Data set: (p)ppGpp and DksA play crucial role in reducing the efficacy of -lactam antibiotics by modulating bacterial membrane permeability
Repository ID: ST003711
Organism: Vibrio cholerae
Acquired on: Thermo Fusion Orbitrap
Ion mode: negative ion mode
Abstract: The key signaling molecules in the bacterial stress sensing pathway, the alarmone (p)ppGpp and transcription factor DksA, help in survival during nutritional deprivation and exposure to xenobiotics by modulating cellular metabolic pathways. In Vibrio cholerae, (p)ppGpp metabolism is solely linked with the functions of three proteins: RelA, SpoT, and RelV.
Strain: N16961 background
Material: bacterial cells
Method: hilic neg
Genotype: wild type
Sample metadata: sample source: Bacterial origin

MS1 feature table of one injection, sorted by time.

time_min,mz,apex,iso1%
15.03,522.7795,4.8e3,-
15.06,83.0249,4.7e4,-
15.06,98.0246,4.5e4,-
15.06,435.2697,5.8e3,-
15.06,126.0194,5.2e3,-
15.12,354.8203,5.0e3,-
15.18,99.0086,9.2e3,-
15.20,173.1182,6.0e3,-
15.23,134.8945,4.7e4,-
15.23,157.0869,4.1e4,-
15.23,458.7998,8.4e3,-
15.26,272.9135,5.7e3,-
15.26,130.0589,5.2e3,-
15.29,191.1077,4.8e3,-
15.32,98.9667,4.7e4,-
15.38,129.0556,5.2e4,-
15.38,137.0243,9.0e3,-
15.38,232.8374,4.9e3,-
15.41,143.0712,4.9e4,-
15.41,87.0086,2.0e4,-
15.41,330.8798,4.9e3,-
15.44,176.9810,6.9e3,-
15.44,378.9044,4.9e3,-
15.44,96.9599,4.9e3,-
15.44,372.8312,4.9e3,-
15.44,157.0510,4.8e3,-
15.47,492.8554,5.0e3,-
15.47,124.0515,5.0e3,-
15.50,127.0011,3.6e4,-
15.50,330.8981,5.2e3,-
15.53,129.0555,4.8e4,-
15.53,136.9225,5.5e3,-
15.59,123.0279,5.1e3,-
15.62,134.0471,3.9e4,-
15.62,116.0351,1.7e4,-
15.71,129.0555,5.2e4,-
15.71,127.0011,3.2e4,-
15.71,85.0293,5.9e3,-
15.71,648.7909,5.2e3,-
15.74,158.0821,5.8e3,-
15.76,126.0194,4.9e3,-
15.79,99.0450,5.1e3,-
15.79,211.1340,5.1e3,-
15.82,83.0249,4.2e4,-
15.82,238.8011,5.1e3,-
15.88,134.9444,5.7e3,-
15.88,506.8055,5.1e3,-
15.91,202.9874,1.5e4,-
15.91,646.7934,7.0e3,-
15.91,191.0197,6.4e3,-
15.91,662.7671,5.7e3,-
15.91,232.8374,5.0e3,-
15.94,127.0011,3.3e4,-
16.00,486.8900,5.9e3,-
16.03,98.9667,4.6e4,-
16.03,417.3226,5.5e3,-
16.06,468.8679,5.5e3,-
16.08,112.0038,6.5e3,-
16.11,157.0869,4.3e4,-
16.11,83.0249,4.2e4,-
16.11,378.8648,6.8e3,-
16.11,90.0195,5.1e3,-
16.14,309.1709,4.8e3,-
16.23,322.7441,4.8e3,-
16.26,131.0712,1.4e4,-
16.26,230.9235,7.9e3,-
16.29,134.0471,4.4e4,-
16.32,290.9358,5.5e3,-
16.35,116.9723,4.6e4,-
16.35,192.9586,1.6e4,-
16.38,129.0555,4.3e4,-
16.38,286.8901,2.1e4,-
16.44,143.0712,4.5e4,-
16.44,127.0011,3.3e4,-
16.44,241.1810,6.3e3,-
16.44,346.9283,5.1e3,-
16.47,129.0556,5.0e4,-
16.47,98.0246,4.9e4,-
16.47,110.8988,4.0e4,-
16.47,299.0026,7.2e3,-
16.47,446.7635,5.0e3,-
16.59,622.7496,5.0e3,-
16.62,314.9803,1.1e4,-
16.62,418.7240,4.9e3,-
16.67,174.9924,3.3e4,-
16.67,506.8888,7.7e3,-
16.67,120.9276,5.4e3,-
16.70,223.0824,6.5e3,-
16.73,159.1025,9.1e3,-
16.73,144.0746,5.4e3,-
16.76,102.0195,1.5e4,-
16.79,624.7463,4.9e3,-
16.82,129.0555,4.6e4,-
16.82,254.9680,1.9e4,-
16.85,187.0098,7.4e3,-
16.88,134.8945,4.3e4,-
16.88,664.7647,4.9e3,-
16.91,116.9723,4.8e4,-
16.91,218.0065,1.0e4,-
16.91,205.1598,5.5e3,-
16.91,502.7244,5.1e3,-
16.94,158.0902,5.1e3,-
16.97,98.9667,5.2e4,-
16.97,143.0712,4.2e4,-
16.97,494.9575,5.1e3,-
16.97,158.1266,5.0e3,-
16.97,340.8909,4.8e3,-
17.00,172.1059,5.6e3,-
17.00,272.8380,5.0e3,-
17.03,167.0713,5.0e3,-
17.05,129.0556,4.8e4,-
17.05,134.8945,4.4e4,-
17.05,115.0511,5.2e3,-
17.05,88.9878,4.9e3,-
17.08,386.8649,1.0e4,-
17.08,380.8895,6.1e3,-
17.11,352.9452,9.0e3,-
17.11,412.9574,7.8e3,-
17.14,492.8555,5.4e3,-
17.14,96.9599,4.8e3,-
17.20,116.9723,4.6e4,-
17.23,127.0011,3.2e4,-
17.26,83.0249,4.0e4,-
17.26,105.0192,3.3e4,-
17.26,176.9359,6.7e3,-
17.29,143.0712,4.2e4,-
17.29,228.0082,6.4e3,-
17.29,566.7692,4.9e3,-
17.32,328.9007,1.1e4,-
17.32,435.2698,6.0e3,-
17.32,312.9269,4.9e3,-
17.38,159.9922,5.5e3,-
17.41,116.9723,4.8e4,-
17.41,136.0402,7.6e3,-
17.41,317.2197,6.0e3,-
17.44,402.7556,5.0e3,-
17.47,295.1722,9.3e3,-
17.47,202.0288,6.2e3,-
17.47,257.1985,5.5e3,-
17.55,134.8945,4.3e4,-
17.58,134.0471,4.2e4,-
17.61,91.0035,1.3e4,-
17.61,127.0763,5.7e3,-
17.64,129.0555,4.9e4,-
17.67,272.9134,4.9e3,-
17.70,116.9723,4.8e4,-
17.70,143.0712,4.5e4,-
17.70,127.0399,7.5e3,-
17.73,296.9189,5.5e3,-
17.79,134.8945,4.0e4,-
17.82,98.9667,4.3e4,-
17.82,231.0063,4.9e3,-
17.85,220.1469,4.2e4,-
17.85,127.0011,3.5e4,-
17.91,309.1709,5.5e3,-
17.93,518.6983,4.8e3,-
17.96,103.0035,1.0e4,-
17.96,132.0301,6.8e3,-
17.96,322.7442,6.0e3,-
17.96,90.0195,5.4e3,-
17.99,110.8988,4.0e4,-
17.99,130.0144,4.8e3,-
18.02,134.0471,3.9e4,-
18.02,624.7465,5.1e3,-
18.02,159.0662,4.9e3,-
18.05,129.0555,5.1e4,-
18.05,143.0712,4.3e4,-
18.05,83.0249,3.6e4,-
18.05,127.0011,3.0e4,-
18.05,134.9444,6.6e3,-
18.08,116.9723,4.6e4,-
18.08,113.0242,1.1e4,-
18.08,88.0038,9.8e3,-
18.08,388.9129,6.7e3,-
18.11,98.9667,4.5e4,-
18.11,288.8875,1.0e4,-
18.11,183.1026,5.8e3,-
18.14,134.8945,4.7e4,-
18.17,336.9712,4.9e3,-
18.23,638.7227,5.2e3,-
18.26,83.0249,3.2e4,-
18.26,173.1182,6.1e3,-
18.26,468.8679,5.3e3,-
18.32,98.0246,4.8e4,-
18.32,191.1078,5.6e3,-
18.35,134.0471,3.9e4,-
18.35,99.0449,5.3e3,-
18.35,143.0461,5.0e3,-
18.38,116.9723,4.6e4,-
18.38,117.0192,2.1e4,-
18.41,213.1496,6.3e3,-
18.41,140.0351,5.4e3,-
18.44,72.9929,2.4e4,-
18.44,408.9116,1.3e4,-
18.44,143.9784,5.5e3,-
18.44,120.9276,5.0e3,-
18.47,240.9164,9.3e3,-
18.50,221.1503,7.2e3,-
18.50,154.9472,7.0e3,-
18.50,123.0086,6.0e3,-
18.50,158.0821,5.2e3,-
18.50,534.8481,5.1e3,-
18.52,116.9723,4.4e4,-
18.52,83.0249,3.3e4,-
18.52,142.0508,8.2e3,-
18.52,280.9274,5.2e3,-
18.52,167.0712,4.9e3,-
18.55,127.0011,3.2e4,-
18.55,312.9327,6.6e3,-
18.55,205.1598,5.1e3,-
18.58,378.8856,4.9e3,-
18.61,143.0712,4.3e4,-
18.61,168.9805,1.2e4,-
18.64,82.0296,6.2e3,-
18.68,129.0556,5.0e4,-
18.68,116.9723,4.6e4,-
18.68,640.7201,6.0e3,-
18.68,96.9599,5.3e3,-
18.70,141.0304,8.1e3,-
18.73,103.0399,9.4e3,-
18.73,232.9791,7.9e3,-
18.76,98.9667,4.7e4,-
18.76,482.8443,9.3e3,-
18.76,148.0614,7.2e3,-
18.76,111.0086,5.6e3,-
18.79,184.9943,7.0e3,-
18.79,232.8374,4.9e3,-
18.79,215.0329,4.9e3,-
18.85,127.0011,3.4e4,-
18.85,185.1183,1.6e4,-
18.85,199.1340,1.2e4,-
18.85,173.0818,5.2e3,-
18.88,105.0192,3.4e4,-
18.88,127.0147,9.3e3,-
18.88,506.8054,5.3e3,-
18.91,143.0712,4.2e4,-
18.91,185.0819,8.6e3,-
18.94,145.0504,7.0e3,-
18.97,157.0869,4.2e4,-
18.97,670.8379,5.0e3,-
19.00,124.0402,1.3e4,-
19.00,460.9152,7.3e3,-
19.00,144.0664,6.8e3,-
19.00,85.0293,6.8e3,-
19.00,324.9821,6.2e3,-
19.00,638.7231,4.9e3,-
19.03,180.0877,7.0e3,-
19.06,179.0381,2.3e4,-
19.06,264.9610,1.4e4,-
19.06,330.8981,6.1e3,-
19.08,98.9667,4.6e4,-
19.08,588.7516,5.3e3,-
19.11,87.0198,8.5e3,-
19.11,187.0975,7.2e3,-
19.11,221.9706,5.3e3,-
19.11,211.1340,5.2e3,-
19.14,310.9345,2.4e4,-
19.14,145.0869,1.3e4,-
19.17,312.9269,5.1e3,-
19.17,295.2029,5.0e3,-
19.20,157.0869,4.0e4,-
19.20,664.7645,4.9e3,-
19.23,244.9612,9.7e3,-
19.23,534.8480,5.7e3,-
19.26,129.0556,5.1e4,-
19.26,134.0471,4.4e4,-
19.26,143.0712,4.3e4,10
19.29,98.0246,5.2e4,7
19.29,85.0042,1.3e4,-
19.29,100.0038,1.3e4,-
19.29,96.0089,1.1e4,-
19.29,129.0304,7.1e3,-
19.29,157.0617,5.2e3,-
19.32,160.9113,2.8e4,-
19.32,84.0089,2.5e4,-
19.32,114.0195,2.1e4,-
19.32,86.0246,1.4e4,-
19.32,123.0198,7.4e3,-
19.32,277.1447,5.4e3,-
19.32,156.0665,5.3e3,-
19.32,115.0147,5.0e3,-
19.35,362.9381,9.7e3,-
19.35,110.0246,8.6e3,-
19.35,130.0508,7.1e3,-
19.35,295.2282,6.7e3,-
19.35,338.8935,6.3e3,-
19.35,127.0763,5.4e3,-
19.35,558.8922,5.2e3,-
19.35,326.1108,4.9e3,-
19.38,309.1744,1.1e4,-
19.41,169.8771,2.1e4,-
19.41,297.2437,1.8e4,26
19.41,137.0355,1.7e4,-
19.41,74.0246,1.3e4,-
19.41,178.8404,9.9e3,-
19.41,395.1302,6.3e3,-
19.41,126.0189,6.0e3,-
19.41,115.0511,4.9e3,-
19.44,241.2174,3.1e4,-
19.44,293.1795,3.0e4,-
19.44,158.9117,2.9e4,-
19.44,224.1657,2.4e4,-
19.44,409.1459,1.7e4,-
19.44,271.2281,1.2e4,-
19.44,323.1689,8.4e3,-
19.44,180.8400,8.3e3,-
19.44,385.1012,7.9e3,-
19.44,309.1533,5.7e3,-
19.47,167.8775,2.0e4,-
19.47,267.2332,1.7e4,-
19.47,222.9681,1.6e4,-
19.47,423.1616,1.5e4,-
19.47,229.0018,8.6e3,-
19.47,337.2057,8.3e3,-
19.47,436.8706,6.2e3,-
19.47,180.0414,5.7e3,-
19.47,399.1171,5.5e3,-
19.50,269.2488,4.6e4,-
19.50,122.0246,4.6e4,-
19.50,269.2124,2.1e4,24
19.50,113.0355,1.6e4,-
19.50,299.2594,9.6e3,-
19.50,124.0515,7.8e3,-
19.50,202.9604,7.2e3,-
19.50,94.0296,5.0e3,-
19.53,220.9710,3.9e4,-
19.53,136.0515,1.9e4,-
19.53,167.9832,1.7e4,-
19.53,95.0249,1.6e4,-
19.53,228.0045,1.5e4,-
19.53,152.0464,8.0e3,-
19.53,72.0089,7.1e3,-
19.53,164.0464,7.0e3,-
19.53,221.1547,6.8e3,-
19.53,169.0618,6.0e3,-
19.53,438.8679,5.5e3,-
19.56,109.0406,5.2e4,-
19.56,234.1500,3.3e4,-
19.56,352.2131,2.8e4,32
19.56,328.1687,2.5e4,-
19.56,125.0355,1.7e4,-
19.56,118.0409,1.3e4,-
19.56,107.0249,1.3e4,-
19.56,108.0201,1.2e4,-
19.56,154.0621,8.9e3,-
19.56,150.0672,7.8e3,-
19.56,330.1658,7.3e3,-
19.56,127.0511,6.9e3,-
19.56,297.2801,5.5e3,-
19.56,624.7461,4.8e3,-
19.59,97.0406,2.4e4,-
19.59,122.0358,1.4e4,-
19.59,311.2958,1.3e4,-
19.59,134.0358,1.3e4,-
19.59,148.0515,1.2e4,-
19.59,157.0519,1.1e4,-
19.59,105.0456,9.2e3,-
19.59,178.0621,8.7e3,-
19.59,139.0512,8.6e3,-
19.59,121.0406,8.6e3,-
19.59,123.0562,7.7e3,-
19.59,119.0249,7.3e3,-
19.59,235.1215,6.9e3,-
19.59,239.0597,6.5e3,-
19.59,150.0308,6.2e3,-
19.59,116.0253,5.5e3,-
19.59,138.0671,5.4e3,-
19.62,91.0300,3.0e4,-
19.62,467.2441,2.2e4,-
19.62,337.3115,1.3e4,-
19.62,132.0566,1.1e4,-
19.62,148.0259,9.7e3,-
19.62,156.0012,9.1e3,-
19.62,666.0604,7.0e3,-
19.62,132.9000,6.2e3,-
19.62,144.0453,4.8e3,-
19.62,175.0625,4.8e3,-
19.65,92.0252,1.4e4,-
19.65,172.0628,1.1e4,-
19.65,82.0296,1.1e4,-
19.65,110.0358,1.1e4,-
19.65,171.0677,1.0e4,-
19.65,130.0409,9.8e3,-
19.65,212.9893,8.3e3,-
19.65,206.1551,7.3e3,-
19.65,169.0869,5.6e3,-
19.65,367.3583,5.3e3,-
19.65,198.0785,5.2e3,-
19.68,136.8916,3.0e4,-
19.68,414.3592,1.1e4,-
19.68,120.0565,1.1e4,-
19.68,452.8365,8.1e3,-
19.68,136.9910,7.0e3,-
19.68,344.9313,5.6e3,-
19.68,442.9074,4.9e3,-
19.70,172.9578,3.2e4,-
19.70,406.9494,1.3e4,-
19.70,382.8865,1.1e4,-
19.70,164.0208,8.1e3,-
19.70,416.8478,6.2e3,-
